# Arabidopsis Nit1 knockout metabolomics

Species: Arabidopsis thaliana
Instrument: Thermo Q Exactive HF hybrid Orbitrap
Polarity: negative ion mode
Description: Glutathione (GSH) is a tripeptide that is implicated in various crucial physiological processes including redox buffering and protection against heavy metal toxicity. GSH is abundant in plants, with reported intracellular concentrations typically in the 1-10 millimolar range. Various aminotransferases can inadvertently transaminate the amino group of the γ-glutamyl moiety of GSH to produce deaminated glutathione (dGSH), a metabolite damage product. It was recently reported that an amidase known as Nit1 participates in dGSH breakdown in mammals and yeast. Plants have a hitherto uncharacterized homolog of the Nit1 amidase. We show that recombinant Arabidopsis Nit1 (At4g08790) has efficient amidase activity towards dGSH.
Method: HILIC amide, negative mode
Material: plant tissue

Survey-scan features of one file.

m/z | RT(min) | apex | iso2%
221.0816 | 1.15 | 2.5e5 | -
200.0195 | 1.16 | 3.5e6 | -
72.9918 | 1.16 | 3.0e6 | -
99.0075 | 1.16 | 1.6e6 | -
115.0025 | 1.16 | 1.3e6 | -
195.8104 | 1.16 | 1.1e6 | -
89.0232 | 1.16 | 5.8e5 | -
154.9977 | 1.16 | 5.8e5 | -
145.0132 | 1.16 | 5.4e5 | -
100.0028 | 1.16 | 5.0e5 | -
162.9020 | 1.16 | 4.6e5 | -
149.9679 | 1.16 | 4.5e5 | -
259.0032 | 1.16 | 4.5e5 | -
277.1447 | 1.16 | 4.3e5 | -
134.8640 | 1.16 | 2.7e5 | -
197.8074 | 1.17 | 1.4e6 | 45
258.0443 | 1.17 | 1.1e6 | 5
144.9224 | 1.17 | 6.6e5 | -
185.0813 | 1.17 | 5.4e5 | -
132.8668 | 1.17 | 4.3e5 | -
128.9584 | 1.17 | 2.7e5 | -
208.9692 | 1.19 | 2.1e6 | -
121.0284 | 1.19 | 4.8e5 | -
68.0129 | 1.19 | 4.7e5 | -
419.0671 | 1.19 | 3.7e5 | -
129.0546 | 1.19 | 3.0e5 | -
108.0192 | 1.19 | 1.2e6 | -
255.8223 | 1.19 | 5.8e5 | -
257.8192 | 1.19 | 5.3e5 | -
115.9196 | 1.19 | 5.0e5 | -
187.8604 | 1.19 | 4.8e5 | -
186.0402 | 1.19 | 2.9e5 | -
189.8574 | 1.19 | 2.9e5 | -
414.0513 | 1.20 | 4.5e5 | -
151.0391 | 1.20 | 3.9e5 | -
173.1176 | 1.20 | 2.5e5 | -
171.0654 | 1.21 | 5.5e5 | -
334.0935 | 1.21 | 5.1e5 | -
327.9323 | 1.22 | 1.6e6 | -
471.6181 | 1.22 | 8.3e5 | -
381.9431 | 1.22 | 6.6e5 | -
472.8456 | 1.22 | 3.6e5 | -
169.0399 | 1.22 | 3.0e5 | -
473.6149 | 1.22 | 2.5e5 | -
226.8300 | 1.22 | 4.0e6 | -
416.7830 | 1.22 | 4.0e6 | -
380.7142 | 1.22 | 3.8e6 | -
276.7993 | 1.22 | 3.6e6 | -
327.9067 | 1.22 | 2.9e6 | -
561.7221 | 1.22 | 2.7e6 | -
128.0341 | 1.22 | 2.3e6 | -
563.5540 | 1.22 | 1.6e6 | -
337.7401 | 1.22 | 1.5e6 | -
292.7735 | 1.22 | 1.1e6 | -
318.7373 | 1.22 | 9.5e5 | -
438.6496 | 1.22 | 9.4e5 | -
531.6295 | 1.22 | 8.4e5 | -
444.8142 | 1.22 | 8.2e5 | -
67.9606 | 1.22 | 6.0e5 | -
253.8096 | 1.22 | 5.3e5 | -
589.7539 | 1.22 | 5.1e5 | -
318.9321 | 1.22 | 4.4e5 | -
296.9531 | 1.22 | 4.4e5 | -
227.8301 | 1.22 | 4.4e5 | -
315.8701 | 1.22 | 4.2e5 | -
313.8388 | 1.22 | 4.0e5 | -
434.6539 | 1.22 | 3.3e5 | -
383.9692 | 1.22 | 2.9e5 | -
440.6452 | 1.22 | 2.8e5 | -
354.7424 | 1.22 | 2.6e5 | -
255.8332 | 1.22 | 2.6e5 | -
172.9096 | 1.22 | 2.5e5 | -
316.7392 | 1.23 | 2.0e6 | -
198.0038 | 1.23 | 1.0e6 | -
196.9756 | 1.24 | 1.1e6 | -
344.7134 | 1.24 | 1.0e6 | -
213.9634 | 1.24 | 6.1e5 | -
245.8042 | 1.24 | 4.1e5 | -
346.7104 | 1.24 | 3.5e5 | -
101.0232 | 1.24 | 2.7e6 | -
167.0375 | 1.24 | 8.8e5 | -
171.0654 | 1.24 | 6.9e5 | -
379.6824 | 1.24 | 6.4e5 | -
252.7776 | 1.24 | 6.2e5 | -
381.6794 | 1.24 | 4.3e5 | -
347.7577 | 1.24 | 2.8e5 | -
98.0235 | 1.24 | 2.7e5 | -
287.7468 | 1.25 | 4.2e5 | -
177.0397 | 1.25 | 4.1e5 | -
289.7438 | 1.25 | 3.5e5 | -
61.9870 | 1.26 | 2.5e6 | -
329.0127 | 1.26 | 7.1e5 | -
248.9604 | 1.27 | 3.7e6 | -
264.9344 | 1.27 | 1.5e6 | -
394.8907 | 1.27 | 1.1e6 | -
215.0193 | 1.27 | 1.0e6 | -
212.9105 | 1.27 | 9.4e5 | -
112.6551 | 1.27 | 5.9e5 | -
261.0253 | 1.27 | 5.8e5 | -
185.0350 | 1.27 | 1.6e6 | -
115.0389 | 1.27 | 7.7e5 | -
291.0912 | 1.27 | 6.4e5 | -
187.0241 | 1.27 | 3.8e5 | -
316.8745 | 1.27 | 2.7e5 | -
381.0829 | 1.28 | 4.2e6 | 4
508.9949 | 1.28 | 1.1e6 | -
127.0390 | 1.28 | 7.6e5 | -
819.5284 | 1.28 | 3.4e5 | -
198.0403 | 1.28 | 3.1e5 | -
151.0391 | 1.29 | 2.8e6 | -
129.0182 | 1.29 | 2.5e6 | -
791.4970 | 1.29 | 2.1e6 | 14
208.9854 | 1.29 | 2.1e6 | -
139.0390 | 1.29 | 1.9e6 | -
221.0452 | 1.29 | 1.7e6 | -
173.0083 | 1.29 | 8.6e5 | -
300.9215 | 1.29 | 8.4e5 | -
169.0134 | 1.29 | 8.1e5 | -
99.0075 | 1.29 | 7.3e5 | -
199.8045 | 1.29 | 6.7e5 | -
215.1285 | 1.29 | 6.6e5 | -
427.0882 | 1.29 | 5.6e5 | -
111.0076 | 1.29 | 5.0e5 | -
169.0498 | 1.29 | 3.6e5 | -
236.0046 | 1.29 | 9.7e5 | -
210.9825 | 1.29 | 5.8e5 | -
229.0352 | 1.29 | 3.7e5 | -
115.9195 | 1.29 | 3.5e5 | -
343.0284 | 1.29 | 3.4e5 | -
100.9324 | 1.30 | 1.5e6 | -
180.0152 | 1.30 | 6.0e5 | -
196.9756 | 1.30 | 3.5e5 | -
294.0090 | 1.30 | 2.9e5 | -
282.0664 | 1.30 | 2.9e5 | -
157.0497 | 1.31 | 1.2e6 | -
277.0752 | 1.31 | 9.7e5 | -
154.9977 | 1.31 | 7.8e5 | -
236.0961 | 1.31 | 5.7e5 | -
209.9895 | 1.31 | 5.4e5 | -
189.0663 | 1.31 | 3.5e5 | -
171.0655 | 1.31 | 3.1e5 | -
128.9818 | 1.32 | 1.9e6 | -
197.8074 | 1.32 | 1.4e6 | -
195.8103 | 1.32 | 1.1e6 | -
93.0333 | 1.32 | 8.7e5 | -
252.9004 | 1.32 | 7.9e5 | -
224.9530 | 1.32 | 4.9e5 | -
371.9687 | 1.32 | 3.2e5 | -
228.1603 | 1.32 | 1.5e6 | -
201.1127 | 1.32 | 1.1e6 | -
242.9757 | 1.32 | 6.5e5 | -
165.9993 | 1.32 | 5.2e5 | -
519.1148 | 1.32 | 4.5e5 | -
279.9932 | 1.32 | 4.3e5 | -
152.0343 | 1.32 | 3.7e5 | -
131.0703 | 1.32 | 2.7e5 | -
444.0787 | 1.33 | 2.7e6 | 4
508.9953 | 1.33 | 1.2e6 | -
225.1130 | 1.33 | 7.9e5 | -
193.0136 | 1.33 | 7.2e5 | -
281.0667 | 1.33 | 6.6e5 | -
321.0618 | 1.33 | 5.9e5 | -
181.0135 | 1.33 | 3.9e5 | -
363.0724 | 1.33 | 3.8e5 | -
191.0013 | 1.33 | 2.9e5 | -
134.8936 | 1.33 | 2.6e5 | -
154.9833 | 1.33 | 2.5e5 | -
165.0185 | 1.34 | 3.7e6 | -
198.1130 | 1.34 | 4.4e5 | -
224.8032 | 1.34 | 3.3e5 | -
121.0283 | 1.34 | 2.5e5 | -
397.0891 | 1.35 | 2.7e6 | -
113.9946 | 1.35 | 6.9e5 | -
243.0539 | 1.35 | 6.1e5 | -
242.0457 | 1.35 | 4.4e5 | -
198.0555 | 1.35 | 4.2e5 | -
125.0345 | 1.35 | 3.6e5 | -
216.0663 | 1.35 | 3.0e5 | -
199.0970 | 1.35 | 2.8e5 | -
88.9690 | 1.36 | 3.2e6 | -
279.0909 | 1.36 | 3.0e6 | -
138.0550 | 1.36 | 2.8e6 | -
177.0397 | 1.36 | 2.0e6 | -
319.0857 | 1.36 | 1.5e6 | -
173.0811 | 1.36 | 1.2e6 | -
159.0654 | 1.36 | 7.4e5 | -
182.0452 | 1.36 | 6.2e5 | -
341.1792 | 1.36 | 5.8e5 | -
72.9917 | 1.36 | 5.4e5 | -
241.1080 | 1.36 | 4.5e5 | -
190.0539 | 1.36 | 4.3e5 | -
96.9588 | 1.36 | 4.0e5 | -
215.0921 | 1.36 | 3.6e5 | -
155.0340 | 1.36 | 2.6e5 | -
117.0182 | 1.36 | 3.1e6 | -
82.9528 | 1.36 | 2.6e6 | -
128.0342 | 1.36 | 2.4e6 | -
283.9816 | 1.36 | 2.1e6 | -
84.9499 | 1.36 | 1.1e6 | -
281.1065 | 1.36 | 1.0e6 | -
313.0568 | 1.36 | 8.0e5 | -
185.0272 | 1.36 | 5.3e5 | -
154.9977 | 1.36 | 5.0e5 | -
89.0232 | 1.36 | 4.1e5 | -
156.0293 | 1.36 | 2.8e5 | -
125.0233 | 1.36 | 2.6e5 | -
304.0829 | 1.37 | 4.0e6 | -
389.1246 | 1.37 | 3.9e6 | -
207.0117 | 1.37 | 3.9e6 | -
340.0595 | 1.37 | 3.8e6 | -
367.0785 | 1.37 | 3.6e6 | -
227.9991 | 1.37 | 2.2e6 | -
99.0075 | 1.37 | 2.1e6 | -
429.1041 | 1.37 | 2.0e6 | -
129.0182 | 1.37 | 1.5e6 | -
288.9994 | 1.37 | 1.3e6 | -
342.0564 | 1.37 | 1.3e6 | -
419.1352 | 1.37 | 1.2e6 | -
383.0987 | 1.37 | 1.2e6 | -
116.0494 | 1.37 | 1.1e6 | -
111.0076 | 1.37 | 9.2e5 | -
145.0132 | 1.37 | 8.5e5 | -
157.0133 | 1.37 | 7.2e5 | -
339.9966 | 1.37 | 7.2e5 | -
418.0760 | 1.37 | 6.8e5 | -
210.0082 | 1.37 | 6.0e5 | -
253.0467 | 1.37 | 4.3e5 | -
71.0125 | 1.37 | 4.2e5 | -
300.9962 | 1.37 | 3.4e5 | -
144.0292 | 1.37 | 3.4e5 | -
223.0243 | 1.37 | 3.3e5 | -
85.0282 | 1.37 | 3.1e5 | -
127.0026 | 1.37 | 2.8e5 | -
217.0616 | 1.37 | 2.5e5 | -
297.1380 | 1.37 | 2.5e5 | -
419.0755 | 1.38 | 1.4e6 | -
95.0239 | 1.38 | 1.3e6 | -
172.0972 | 1.38 | 6.6e5 | -
299.0412 | 1.38 | 4.5e5 | -
281.1396 | 1.38 | 4.5e5 | -
254.0671 | 1.38 | 2.7e5 | -
290.0439 | 1.38 | 2.5e5 | -
211.9875 | 1.39 | 3.7e6 | 13
207.0506 | 1.39 | 1.7e6 | -
257.0668 | 1.39 | 1.0e6 | -
274.9838 | 1.39 | 8.4e5 | -
143.0339 | 1.39 | 5.0e5 | -
317.0627 | 1.39 | 3.9e5 | -
325.9810 | 1.39 | 3.8e5 | -
197.0217 | 1.39 | 3.6e5 | -
146.9376 | 1.39 | 3.1e5 | -
275.0387 | 1.39 | 3.0e5 | -
195.0657 | 1.39 | 2.5e5 | -
128.9818 | 1.39 | 2.5e6 | 1
205.0349 | 1.39 | 2.0e6 | -
245.0302 | 1.39 | 1.4e6 | -
187.8604 | 1.39 | 6.4e5 | -
371.0598 | 1.39 | 6.3e5 | -
160.8411 | 1.39 | 6.1e5 | -
308.0262 | 1.39 | 6.1e5 | -
162.8382 | 1.39 | 5.0e5 | -
195.8103 | 1.39 | 4.7e5 | -
189.8574 | 1.39 | 4.6e5 | -
190.9279 | 1.39 | 3.5e5 | -
199.8045 | 1.39 | 2.7e5 | -
214.8796 | 1.39 | 2.6e5 | -
146.9650 | 1.39 | 2.6e5 | -
204.0509 | 1.39 | 2.6e5 | -
308.0625 | 1.40 | 1.0e6 | -
281.0435 | 1.40 | 9.6e5 | -
359.0599 | 1.40 | 4.7e5 | -
82.9529 | 1.40 | 4.0e5 | -
190.0616 | 1.40 | 3.9e5 | -
283.0404 | 1.40 | 2.8e5 | -
161.0446 | 1.42 | 8.2e5 | -
61.9870 | 1.42 | 4.0e6 | -
320.0625 | 1.42 | 1.5e6 | 4
418.0996 | 1.42 | 8.5e5 | 4
68.9945 | 1.42 | 7.2e5 | -
231.9315 | 1.42 | 7.1e5 | -
654.1690 | 1.42 | 6.5e5 | 9
295.0825 | 1.42 | 5.3e5 | -
197.0450 | 1.42 | 4.9e5 | -
73.0282 | 1.42 | 4.9e5 | -
65.6862 | 1.42 | 4.8e5 | -
98.0235 | 1.42 | 4.8e5 | -
745.5038 | 1.42 | 3.4e5 | -
744.4921 | 1.42 | 2.7e5 | -
101.0232 | 1.43 | 1.2e6 | -
111.0076 | 1.43 | 7.4e5 | -
391.0806 | 1.43 | 5.9e5 | 33
126.9039 | 1.43 | 5.9e5 | -
401.1092 | 1.43 | 4.5e5 | -
281.0072 | 1.43 | 3.5e5 | 35
293.0437 | 1.44 | 1.6e6 | 30
115.0025 | 1.44 | 1.4e6 | -
98.0235 | 1.44 | 1.1e6 | -
165.0219 | 1.45 | 5.0e5 | -
231.0145 | 1.45 | 2.9e5 | -
173.0084 | 1.47 | 1.6e6 | -
112.9867 | 1.47 | 3.2e5 | -
142.9976 | 1.47 | 1.6e6 | -
277.1229 | 1.48 | 1.1e6 | 6
113.0233 | 1.48 | 9.6e5 | -
251.9917 | 1.48 | 3.0e5 | -
216.0147 | 1.48 | 2.6e5 | -
100.9324 | 1.49 | 2.8e6 | -
239.0309 | 1.49 | 1.3e6 | -
144.9225 | 1.49 | 8.6e5 | 4
115.9196 | 1.49 | 7.5e5 | -
313.0998 | 1.49 | 7.2e5 | 39
116.9274 | 1.49 | 6.5e5 | -
340.1186 | 1.49 | 5.1e5 | -
302.0268 | 1.49 | 3.6e5 | -
157.0497 | 1.50 | 6.7e5 | -
101.9326 | 1.50 | 3.3e5 | -
329.0517 | 1.50 | 3.1e5 | -
138.0550 | 1.50 | 3.1e5 | -
134.8936 | 1.50 | 2.9e5 | -
255.8223 | 1.50 | 2.7e5 | -
257.8193 | 1.50 | 2.5e5 | -
117.0546 | 1.51 | 3.8e6 | -
111.0440 | 1.51 | 2.8e6 | -
743.4883 | 1.51 | 5.9e5 | -
741.4732 | 1.52 | 9.0e5 | -
165.0185 | 1.52 | 4.9e5 | -
173.0812 | 1.53 | 7.2e5 | -
61.9870 | 1.54 | 3.6e6 | -
178.0358 | 1.54 | 3.2e6 | 9
137.0234 | 1.55 | 1.6e6 | -
208.9855 | 1.55 | 5.0e5 | -
99.0439 | 1.55 | 8.2e5 | -
144.0445 | 1.55 | 6.9e5 | -
143.0340 | 1.55 | 5.5e5 | -
61.9870 | 1.57 | 2.9e6 | -
145.0497 | 1.57 | 1.0e6 | -
139.0503 | 1.57 | 3.4e5 | -
61.9870 | 1.58 | 3.1e6 | -
173.0196 | 1.58 | 6.6e5 | -
210.0083 | 1.58 | 4.0e5 | 14
151.0391 | 1.59 | 5.2e5 | -
221.0453 | 1.59 | 3.0e5 | -
161.0447 | 1.59 | 1.2e6 | -
197.0217 | 1.59 | 4.2e5 | 33
61.9870 | 1.61 | 3.4e6 | -
164.0201 | 1.61 | 7.1e5 | -
72.9918 | 1.61 | 5.2e5 | -
100.0028 | 1.61 | 4.2e5 | -
205.0350 | 1.62 | 4.7e5 | -
315.0296 | 1.62 | 2.6e5 | -
184.0609 | 1.63 | 2.6e6 | -
82.9529 | 1.63 | 1.8e6 | -
83.0238 | 1.63 | 8.1e5 | 28
84.9499 | 1.63 | 7.1e5 | -
226.0034 | 1.63 | 5.1e5 | 18
235.9967 | 1.63 | 4.6e5 | 31
133.0132 | 1.63 | 3.0e5 | -
132.8668 | 1.64 | 1.2e6 | -
83.0238 | 1.65 | 7.9e5 | -
134.8641 | 1.65 | 2.4e6 | -
71.0125 | 1.65 | 1.1e6 | -
186.1130 | 1.66 | 6.0e5 | -
124.0393 | 1.66 | 4.5e5 | -
425.1030 | 1.66 | 3.1e5 | -
285.0190 | 1.66 | 2.6e5 | -
180.9229 | 1.67 | 6.5e5 | -
182.9206 | 1.67 | 4.5e5 | -
103.0389 | 1.68 | 3.7e6 | -
61.9870 | 1.68 | 3.5e6 | -
136.8619 | 1.68 | 2.3e6 | -
98.9056 | 1.68 | 8.5e5 | -
169.8332 | 1.68 | 7.2e5 | -
232.7638 | 1.68 | 6.5e5 | -
167.8359 | 1.68 | 6.0e5 | -
234.7613 | 1.68 | 4.9e5 | -
73.0282 | 1.68 | 4.4e5 | -
155.8732 | 1.68 | 4.1e5 | -
230.7662 | 1.68 | 4.1e5 | -
108.9345 | 1.68 | 3.6e5 | -
171.8308 | 1.68 | 3.4e5 | -
138.8591 | 1.68 | 3.3e5 | -
159.0654 | 1.69 | 1.7e6 | -
155.0341 | 1.69 | 4.1e5 | -
61.9870 | 1.69 | 3.3e6 | -
175.0241 | 1.69 | 1.4e6 | -
137.0346 | 1.69 | 1.4e6 | -
71.0125 | 1.69 | 1.0e6 | -
196.0246 | 1.70 | 1.5e6 | -
267.0280 | 1.70 | 6.0e5 | 30
152.0344 | 1.71 | 2.5e5 | -
211.9876 | 1.73 | 2.8e5 | -
207.0506 | 1.73 | 1.8e6 | 2
195.8104 | 1.73 | 7.2e5 | -
197.0217 | 1.73 | 5.0e5 | 32
288.0550 | 1.73 | 4.5e5 | -
134.8936 | 1.73 | 2.6e5 | -
103.0389 | 1.74 | 5.8e5 | -
116.9274 | 1.74 | 5.1e5 | -
61.9870 | 1.75 | 3.9e6 | -
101.0232 | 1.75 | 3.8e5 | -
